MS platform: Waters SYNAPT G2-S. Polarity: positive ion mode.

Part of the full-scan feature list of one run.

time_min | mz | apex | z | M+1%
14.07 | 195.912 | 1.1e2 | - | -
14.07 | 175.971 | 1.1e2 | - | -
14.07 | 140.951 | 9.9e1 | - | -
14.07 | 172.944 | 9.6e1 | - | -
14.07 | 308.884 | 9.6e1 | - | -
14.07 | 264.897 | 9.1e1 | - | -
14.08 | 371.100 | 1.9e2 | - | -
14.08 | 150.967 | 1.2e2 | - | -
14.08 | 266.149 | 1.2e2 | - | -
14.10 | 228.874 | 1.3e2 | - | -
14.10 | 193.908 | 1.3e2 | - | -
14.10 | 148.964 | 1.3e2 | - | -
14.10 | 160.975 | 1.3e2 | - | -
14.10 | 256.264 | 1.0e2 | - | -
14.10 | 274.896 | 1.0e2 | - | -
14.10 | 242.924 | 9.9e1 | - | -
14.10 | 114.948 | 9.8e1 | - | -
14.10 | 188.128 | 9.8e1 | - | -
14.10 | 392.287 | 9.6e1 | - | -
14.10 | 139.982 | 7.4e1 | - | -
14.13 | 158.976 | 1.7e2 | - | -
14.13 | 290.889 | 1.2e2 | - | -
14.13 | 267.129 | 1.2e2 | - | -
14.13 | 314.854 | 1.0e2 | - | -
14.15 | 140.967 | 2.2e2 | - | -
14.15 | 172.952 | 1.4e2 | - | -
14.15 | 176.992 | 7.6e1 | - | -
14.16 | 153.004 | 1.7e2 | - | -
14.16 | 217.105 | 1.5e2 | - | -
14.16 | 254.865 | 1.5e2 | - | -
14.16 | 208.954 | 1.3e2 | - | -
14.16 | 210.951 | 1.1e2 | - | -
14.16 | 198.000 | 9.0e1 | - | -
14.16 | 182.982 | 8.4e1 | - | -
14.16 | 179.990 | 7.9e1 | - | -
14.18 | 293.110 | 1.4e2 | - | -
14.20 | 272.879 | 2.0e2 | - | -
14.20 | 167.018 | 9.3e1 | - | -
14.21 | 197.924 | 1.7e2 | - | -
14.21 | 203.053 | 1.5e2 | - | -
14.21 | 257.878 | 1.5e2 | - | -
14.21 | 184.930 | 1.5e2 | - | -
14.21 | 198.917 | 1.2e2 | - | -
14.21 | 414.265 | 1.2e2 | - | -
14.21 | 150.970 | 1.1e2 | - | -
14.21 | 200.878 | 1.1e2 | - | -
14.21 | 314.854 | 1.0e2 | - | -
14.21 | 286.892 | 9.3e1 | - | -
14.23 | 164.128 | 2.3e2 | - | -
14.23 | 276.908 | 1.9e2 | - | -
14.23 | 193.940 | 1.7e2 | - | -
14.23 | 217.102 | 1.3e2 | - | -
14.23 | 114.092 | 1.1e2 | - | -
14.23 | 206.909 | 9.8e1 | - | -
14.23 | 172.974 | 8.4e1 | - | -
14.23 | 232.906 | 8.0e1 | - | -
14.25 | 172.987 | 1.9e2 | - | -
14.25 | 365.105 | 1.4e2 | - | -
14.25 | 229.893 | 1.2e2 | - | -
14.25 | 178.949 | 1.1e2 | - | -
14.25 | 172.863 | 1.0e2 | - | -
14.25 | 145.989 | 8.3e1 | - | -
14.25 | 318.861 | 8.1e1 | - | -
14.28 | 190.987 | 1.8e2 | - | -
14.28 | 116.964 | 1.6e2 | - | -
14.28 | 258.952 | 1.3e2 | - | -
14.28 | 115.965 | 1.1e2 | - | -
14.28 | 136.953 | 1.0e2 | - | -
14.28 | 138.970 | 8.7e1 | - | -
14.28 | 216.927 | 8.0e1 | - | -
14.28 | 168.974 | 8.0e1 | - | -
14.29 | 270.917 | 1.4e2 | - | -
14.29 | 190.963 | 1.3e2 | - | -
14.29 | 278.833 | 1.2e2 | - | -
14.29 | 180.066 | 1.0e2 | - | -
14.29 | 154.980 | 1.0e2 | - | -
14.29 | 136.921 | 9.7e1 | - | -
14.29 | 292.887 | 8.0e1 | - | -
14.29 | 221.163 | 7.7e1 | - | -
14.29 | 152.905 | 7.5e1 | - | -
14.31 | 258.897 | 1.5e2 | - | -
14.31 | 189.945 | 1.4e2 | - | -
14.31 | 247.902 | 1.3e2 | - | -
14.31 | 195.934 | 1.1e2 | - | -
14.31 | 246.884 | 1.1e2 | - | -
14.31 | 192.981 | 1.1e2 | - | -
14.31 | 262.859 | 1.0e2 | - | -
14.31 | 200.916 | 9.4e1 | - | -
14.31 | 273.883 | 9.0e1 | - | -
14.31 | 217.941 | 8.4e1 | - | -
14.33 | 212.950 | 1.4e2 | - | -
14.33 | 191.917 | 1.4e2 | - | -
14.33 | 288.925 | 1.1e2 | - | -
14.33 | 149.917 | 8.8e1 | - | -
14.33 | 127.979 | 8.7e1 | - | -
14.34 | 266.134 | 1.4e2 | - | -
14.34 | 264.873 | 1.3e2 | - | -
14.34 | 177.956 | 1.2e2 | - | -
14.34 | 114.966 | 1.2e2 | - | -
14.34 | 148.964 | 1.2e2 | - | -
